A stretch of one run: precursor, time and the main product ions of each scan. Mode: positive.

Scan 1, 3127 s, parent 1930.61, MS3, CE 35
dominant (above 50% of base peak): 1911.6685 1887.0076
major (15-50%): 1914.6306 1910.5330 1888.6428 1819.8770
minor (4-15%): 1922.8975 1909.3833 1905.3445 1899.3086 1897.0039 1895.6042 1866.6025 1730.5259

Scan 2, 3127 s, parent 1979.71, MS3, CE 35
dominant (above 50% of base peak): 1975.3391 1966.8164 1914.4907 1894.2837 1885.1545
major (15-50%): 1956.5293 1951.9292 1940.8279 1900.2522
minor (4-15%): 1961.8870 1934.5784 1921.1658 1904.8809 1863.9353

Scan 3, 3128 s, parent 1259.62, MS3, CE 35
dominant (above 50% of base peak): 1242.6458 1241.8337
major (15-50%): 1224.2938 1130.8658 1029.1934 947.7522 933.5802 834.4371
minor (4-15%): 1215.7501 1032.3945 816.4447 733.7585 622.5543 426.7551

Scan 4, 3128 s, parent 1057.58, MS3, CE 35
dominant (above 50% of base peak): 908.5983 583.4813
major (15-50%): 809.5681 566.3419 453.2628
minor (4-15%): 1040.5516 960.4764 942.6299 891.4075 880.1407 791.5568 472.4744 427.3449 425.2901

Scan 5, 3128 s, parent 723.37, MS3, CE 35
dominant (above 50% of base peak): 630.3240
major (15-50%): 691.5326 583.3233 580.8630 455.2476 440.7491
minor (4-15%): 693.7607 631.8963 631.1099 621.7083 584.7787 531.2638 496.4945 326.2754

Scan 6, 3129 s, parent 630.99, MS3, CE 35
dominant (above 50% of base peak): 581.0569
major (15-50%): 621.6094 616.9861 535.1307
minor (4-15%): 613.0690 612.4543 608.2856 582.1902 574.3466 516.8645 508.7062 496.5327 472.7457 397.1337

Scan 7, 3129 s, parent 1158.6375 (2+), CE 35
dominant (above 50% of base peak): 1259.7339 1057.5541
major (15-50%): 1991.9675 1984.4792 1939.3611 1260.8733
minor (4-15%): 1975.5236 1966.5118 1952.8142 1942.1508 1841.8956 1241.7357 1084.2620 1058.6626

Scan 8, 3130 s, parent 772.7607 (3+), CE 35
dominant (above 50% of base peak): 723.3196 630.6317
major (15-50%): 1974.0627 1929.3151 1260.7284 1259.6665 1084.5962 1058.6569 1057.5544 908.5316
minor (4-15%): 1996.5538 922.0461 921.3726 581.0055

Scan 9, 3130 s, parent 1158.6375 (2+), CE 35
dominant (above 50% of base peak): 1975.2582 1260.7073 1259.6488 1058.5582 1057.5642
major (15-50%): 1999.9794 1982.8811 1957.6663 1937.6615 1261.6960
minor (4-15%): 1989.6761 1242.7776 1241.7295 1084.4614

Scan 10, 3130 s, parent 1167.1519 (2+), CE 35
dominant (above 50% of base peak): 1995.9093 1987.3562 1929.3586
major (15-50%): 1999.7224 1998.7487 1991.0901 1986.2089 1981.6381 1971.3909 1957.1527 1942.1664 1932.8475 1896.5447
minor (4-15%): 1994.8470

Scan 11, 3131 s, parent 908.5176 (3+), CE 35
dominant (above 50% of base peak): 1984.0048
major (15-50%): 1963.6844 1942.6078 1928.1246 653.4539
minor (4-15%): 1997.9403 1993.0017 1937.0706 1927.2063 1039.7534 1036.1025 1032.6323 864.8167 842.9641

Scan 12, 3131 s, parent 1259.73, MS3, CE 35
dominant (above 50% of base peak): 1243.0048 1241.8665
major (15-50%): 1231.7511 1224.8088 1223.7828 1215.6523 1197.7920 1146.6652 1100.0479 1032.4615 933.7738 820.3680 771.1298 594.4052

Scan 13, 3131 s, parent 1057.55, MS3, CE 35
dominant (above 50% of base peak): 908.5789 583.3552
major (15-50%): 1040.5170 880.5332 809.5612
minor (4-15%): 890.5795 601.5409 566.4468 565.4639 475.2682 472.4598 455.4750 452.9237 427.3846

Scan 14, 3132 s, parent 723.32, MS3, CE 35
dominant (above 50% of base peak): 630.4985
major (15-50%): 690.0707 583.4832 580.8547 455.1269
minor (4-15%): 679.0645 650.5446 647.3229 616.4967 572.0316 553.7172 531.5645 472.2309 441.0417

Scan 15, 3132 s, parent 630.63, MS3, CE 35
dominant (above 50% of base peak): 581.4618 580.8023
major (15-50%): 622.8947 621.5156 616.4480 607.7995 605.0922 573.7422 572.5562 531.6923 516.9385 496.6266
minor (4-15%): 613.7380 535.3630

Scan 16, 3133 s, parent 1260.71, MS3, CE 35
dominant (above 50% of base peak): 1242.8108
major (15-50%): 1243.7938 1241.7645 1224.7164 1216.9878 1199.0525 996.8041 933.7372 835.5544
minor (4-15%): 1232.6415 1148.1521 1033.6183 934.4880 834.5024

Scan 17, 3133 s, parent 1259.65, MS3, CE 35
dominant (above 50% of base peak): 1243.0870 1242.2966 1146.8831 1130.4675 1032.8779 426.2101
major (15-50%): 1247.5779 1141.7310 1044.6687 834.3167 722.3896 405.0700

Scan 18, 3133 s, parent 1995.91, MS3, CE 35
dominant (above 50% of base peak): 1989.3284 1974.7166 1973.1724 1933.8230 1932.6924
major (15-50%): 1993.9458 1971.4583 1968.7703 1957.8330 1955.1414 1951.4700 1942.5828 1940.5637 1861.6975

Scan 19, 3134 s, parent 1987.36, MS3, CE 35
dominant (above 50% of base peak): 1970.7256
major (15-50%): 1977.9407
minor (4-15%): 1980.9500 1978.7473 1956.9897 1953.5710 1952.8025 1924.2297 1922.0906
trace (below 4%): 1983.9033 1917.9666 1914.5349 1879.0027 1810.7617

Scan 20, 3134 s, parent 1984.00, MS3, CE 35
dominant (above 50% of base peak): 1980.1375 1943.1863
major (15-50%): 1974.8867 1929.9851 1925.8215
minor (4-15%): 1973.8494 1971.3008 1963.0676 1956.9399 1954.8503 1945.9478 1920.6917 1914.2935 1909.1143

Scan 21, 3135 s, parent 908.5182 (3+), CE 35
dominant (above 50% of base peak): 1992.3461 1990.6213 1989.3185 1938.8948 1039.5715 1036.0312 864.8626 653.5154
major (15-50%): 1986.0172 1971.2018 1134.2241 1032.6155 970.5056 842.8940

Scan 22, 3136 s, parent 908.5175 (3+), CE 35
dominant (above 50% of base peak): 1039.6553 1036.1804 1032.5876 970.6133 864.9010 843.1207 653.3699
major (15-50%): 1997.3704 1979.1490 1954.9015 1614.7423 1134.3613 1040.7417 635.4363

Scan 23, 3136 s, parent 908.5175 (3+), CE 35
dominant (above 50% of base peak): 1998.4999 1969.5236 1968.4095 1932.4480
major (15-50%): 1999.1454 1996.2761 1995.6449 1993.4276 1980.9994 1958.9641 1941.6124 1940.7341 1909.7268 583.4793

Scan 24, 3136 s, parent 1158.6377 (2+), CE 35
dominant (above 50% of base peak): 1260.7620 1259.6359 1057.6196
major (15-50%): 1999.7235 1987.5807 1983.3239 1967.2467 1944.8519 1058.5940
minor (4-15%): 1995.1165 1990.1581 1899.6799 1886.1215 1084.2456

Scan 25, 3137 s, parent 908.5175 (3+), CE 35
dominant (above 50% of base peak): 1039.5125 1036.3092 1032.6143 865.0936 843.6155 842.9766 653.3450
major (15-50%): 1991.4557 1979.8387 1134.5577 1040.6139 1033.6393 970.7729 654.4802

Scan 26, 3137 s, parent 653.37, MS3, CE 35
dominant (above 50% of base peak): 635.3777
major (15-50%): 636.1889
minor (4-15%): 636.8162 625.3445 618.2860 607.0898 522.4061 453.2540 340.2069
trace (below 4%): 619.2038 589.1205 573.7138 410.4866 226.0625

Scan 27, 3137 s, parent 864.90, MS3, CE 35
dominant (above 50% of base peak): 833.9427 781.0497 268.9557
major (15-50%): 814.2648 809.2247 694.9214 653.5703 522.3375

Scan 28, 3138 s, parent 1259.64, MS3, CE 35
dominant (above 50% of base peak): 1243.2051 1242.4004 1241.5107 1224.6783 1032.6315
major (15-50%): 1049.9227 933.6041 907.8505 833.6426 708.3629 631.8087 610.3359 574.1957 541.3802

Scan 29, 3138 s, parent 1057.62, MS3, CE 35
dominant (above 50% of base peak): 908.5741 583.5261
major (15-50%): 1039.7102 809.5878 566.4034 455.4630
minor (4-15%): 960.4391 926.5795 891.7939 890.9315 712.6217 667.4628 555.3967 425.1483

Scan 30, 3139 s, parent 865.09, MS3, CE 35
dominant (above 50% of base peak): 831.6118 653.6011 636.6548
major (15-50%): 843.4316 635.9635 326.0068 281.0583

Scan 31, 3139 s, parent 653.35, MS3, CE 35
dominant (above 50% of base peak): 635.3809
major (15-50%): 636.3647
minor (4-15%): 625.2468 618.4606 607.4309 522.2758 453.3207
trace (below 4%): 619.4203 523.5202 520.4357 506.4274 411.5993 340.3189 338.3737

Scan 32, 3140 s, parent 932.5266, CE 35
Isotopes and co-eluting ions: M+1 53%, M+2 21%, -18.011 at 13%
dominant (above 50% of base peak): 801.5349
major (15-50%): 783.4628 688.4013 670.4385
minor (4-15%): 914.5612 784.4653 773.4307 725.4827 591.4064 574.1819 557.2917 541.3226 470.3159 339.2737

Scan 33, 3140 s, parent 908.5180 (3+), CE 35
dominant (above 50% of base peak): 1995.3339 1039.6187 1035.9751 1032.6909 970.5722 864.8676 842.9304 653.3837
major (15-50%): 1982.0944 1964.5490 1951.5787 1946.6161 1945.3749 1134.2114

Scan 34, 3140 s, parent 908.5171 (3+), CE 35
dominant (above 50% of base peak): 1039.6135 1036.0414 1032.6119 864.8819 843.0198 653.3606
major (15-50%): 1999.4232 1992.9591 1614.8636 1134.3167 1040.6348 1036.6520 970.6167 843.7049

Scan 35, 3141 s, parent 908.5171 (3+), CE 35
dominant (above 50% of base peak): 1944.1307
major (15-50%): 1992.6808 1981.2704 1965.4015
minor (4-15%): 1987.3680 1984.9489 1973.3752 1968.4576 1964.3795 1959.2430 1932.5194
trace (below 4%): 1999.6443 1988.8973 1980.1228

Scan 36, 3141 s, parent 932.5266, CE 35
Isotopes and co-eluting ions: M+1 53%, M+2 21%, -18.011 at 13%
dominant (above 50% of base peak): 802.5089 801.3845 688.3164
major (15-50%): 784.4582 689.4211 671.3975 670.3981 339.2305
minor (4-15%): 915.5604 785.5026 774.4805 591.2811 558.3685 541.2772

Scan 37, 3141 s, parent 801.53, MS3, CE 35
dominant (above 50% of base peak): 784.4404 673.4355 670.3587 574.1040
major (15-50%): 783.4299 773.5764 756.3388 725.5664 597.5792 591.2958 546.1815 539.6116 442.8470 410.3170

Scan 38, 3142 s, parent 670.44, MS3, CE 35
dominant (above 50% of base peak): 653.3220 557.5776
major (15-50%): 642.4666 542.5563 541.9396 514.1550 460.2696 443.1667 339.1679 329.3748
minor (4-15%): 540.1197 358.4938 347.0585 312.2397

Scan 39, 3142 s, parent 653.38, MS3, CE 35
dominant (above 50% of base peak): 635.3719
major (15-50%): 636.2695 618.5432 453.3115
minor (4-15%): 608.6154 607.5245 539.6400 523.4294 522.3243 371.0224
trace (below 4%): 636.9222 322.9357 263.0789

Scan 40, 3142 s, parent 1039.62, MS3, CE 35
dominant (above 50% of base peak): 908.7729 583.5011 538.3344
major (15-50%): 890.6691 819.2975 780.5067 746.2917 712.6498 567.3406 555.5284 550.4738
minor (4-15%): 1023.1045 880.2703 791.5664

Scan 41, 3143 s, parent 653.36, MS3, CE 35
dominant (above 50% of base peak): 635.4117
major (15-50%): 636.4794 625.6057 618.4130
minor (4-15%): 619.4728 607.2667 522.3595 478.5389 453.3459 409.1660
trace (below 4%): 409.9888 340.1064 244.2953 209.1757

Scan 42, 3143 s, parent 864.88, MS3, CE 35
dominant (above 50% of base peak): 811.6240 653.5370
minor (4-15%): 779.5056

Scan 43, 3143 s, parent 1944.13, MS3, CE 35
dominant (above 50% of base peak): 1933.2124 1893.0237
major (15-50%): 1939.8372
minor (4-15%): 1942.0261 1936.8496 1909.3342 1896.4504 1872.5344 1827.7468 1795.6479
trace (below 4%): 1912.1707 1907.9675 1847.7532 1798.5613

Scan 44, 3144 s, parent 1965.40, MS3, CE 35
dominant (above 50% of base peak): 1950.3098 1920.6091
major (15-50%): 1960.3782 1958.0127 1953.3164 1942.5593 1918.5771 1907.1125 1906.4697 1897.1555 1722.5151
minor (4-15%): 1946.6345 1925.5427 1854.0747

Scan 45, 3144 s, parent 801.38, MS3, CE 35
dominant (above 50% of base peak): 784.4948 783.5746 670.2963
major (15-50%): 773.4810 755.9421 725.5146 591.4823 574.3110 573.5523 443.0261 339.3646
minor (4-15%): 497.9083 463.2491 410.0524

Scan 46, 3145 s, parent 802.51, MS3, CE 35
dominant (above 50% of base peak): 785.4348 784.4594 671.4514 574.7850
major (15-50%): 774.6099 757.2628 726.6448 689.3471 674.5538 592.4078 546.5667 443.2482 328.9571 287.1873

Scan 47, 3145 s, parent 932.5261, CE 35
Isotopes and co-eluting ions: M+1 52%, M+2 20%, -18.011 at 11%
dominant (above 50% of base peak): 801.4775
major (15-50%): 784.4821 773.4015 688.3941 670.3675 591.3563
minor (4-15%): 914.4786 783.4412 725.5273 573.7269 557.3547 541.3954 410.3961 339.2075

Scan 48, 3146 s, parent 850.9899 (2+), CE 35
dominant (above 50% of base peak): 1260.7152 792.3947 735.9166
major (15-50%): 1470.8660 1151.7317 898.6584 803.3460 632.9127
minor (4-15%): 1471.9769 959.5938 793.0007 742.4388 550.2700 441.2701

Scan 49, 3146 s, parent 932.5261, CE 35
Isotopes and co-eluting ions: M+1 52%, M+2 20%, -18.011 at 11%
dominant (above 50% of base peak): 802.4292 801.3683
major (15-50%): 915.6116 784.5084 689.4317 688.4134 671.3772 670.3306 591.4003 541.2119
minor (4-15%): 914.6642 774.4990 557.1153 339.2568

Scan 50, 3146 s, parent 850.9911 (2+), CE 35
dominant (above 50% of base peak): 1260.7372 792.4060
major (15-50%): 1470.8007 1151.7812 959.6602 898.7239 735.9050 632.9520
minor (4-15%): 1094.8656 803.4205 742.4323 731.1323 550.2078 441.2942

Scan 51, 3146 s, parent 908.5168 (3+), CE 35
dominant (above 50% of base peak): 1965.0687 1958.5046
major (15-50%): 1976.7635 1961.9240 1957.1936 1954.4675 1948.7816 1942.5862 1938.8806 1892.0647 1039.6473 1032.5660 864.9575 653.4467

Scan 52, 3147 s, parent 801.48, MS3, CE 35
dominant (above 50% of base peak): 784.5109 783.6368 773.3673
major (15-50%): 725.5172 673.4348 670.3624 574.3875 573.7457 545.3998 443.2908 442.2289 339.2873
minor (4-15%): 654.5590 460.1286

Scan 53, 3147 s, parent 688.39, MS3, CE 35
dominant (above 50% of base peak): 671.3690 660.5028 557.2724 339.2731
major (15-50%): 670.2747 643.0027 612.5569 577.3752 560.2675 558.1846 532.1024 477.9950 460.3505 410.3715

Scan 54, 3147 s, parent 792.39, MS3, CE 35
dominant (above 50% of base peak): 735.8763
major (15-50%): 721.9661 679.3831
minor (4-15%): 781.6270 778.5145 668.4151 630.9127 625.3976 607.3434 597.5475 574.5960 550.3065 437.1071 324.2833

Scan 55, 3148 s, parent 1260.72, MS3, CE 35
dominant (above 50% of base peak): 1232.7756
minor (4-15%): 1020.8076 959.7229
trace (below 4%): 1242.4946 1216.7107 1113.6261 992.6927 974.4548 917.1238 666.6801

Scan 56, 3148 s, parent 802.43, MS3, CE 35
dominant (above 50% of base peak): 785.4305 784.5536 783.5667 774.4133 574.3162 339.1984
major (15-50%): 757.1639 726.7975 726.1419 671.5032 670.4185 591.3913 575.0685 444.2191

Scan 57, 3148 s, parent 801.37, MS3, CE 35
dominant (above 50% of base peak): 784.3940 766.5873 725.6255 670.6697 583.4881
major (15-50%): 792.2424 773.2346 673.0283 573.7474 562.9622 442.4189 339.2297 323.3882
minor (4-15%): 757.6722

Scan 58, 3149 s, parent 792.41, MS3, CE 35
dominant (above 50% of base peak): 736.0009
major (15-50%): 781.5252 722.0601 607.3498
minor (4-15%): 778.6296 679.3832 672.4478 668.5122 630.9145 625.4658 616.8390 550.2580 484.3384 436.9673

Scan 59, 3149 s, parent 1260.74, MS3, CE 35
dominant (above 50% of base peak): 1232.8284
minor (4-15%): 1232.2211 1020.6372 992.7449
trace (below 4%): 1216.7056 1113.7656 1097.9641 1016.4930 999.2111 977.6989 959.5182 683.4854 673.7225

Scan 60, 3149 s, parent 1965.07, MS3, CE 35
dominant (above 50% of base peak): 1942.7449
major (15-50%): 1962.9963 1959.5874 1957.4490 1941.7571 1938.6233 1933.6760 1929.9250 1923.1335 1921.8721 1914.9033 1897.7827 1884.3472 1877.3931

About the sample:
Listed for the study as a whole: food metagenome, blank sample
MS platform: LTQ-FT (Thermo Fisher Scientific)
This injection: food: Lactic acid bacteria beverages; organism: food metagenome
Data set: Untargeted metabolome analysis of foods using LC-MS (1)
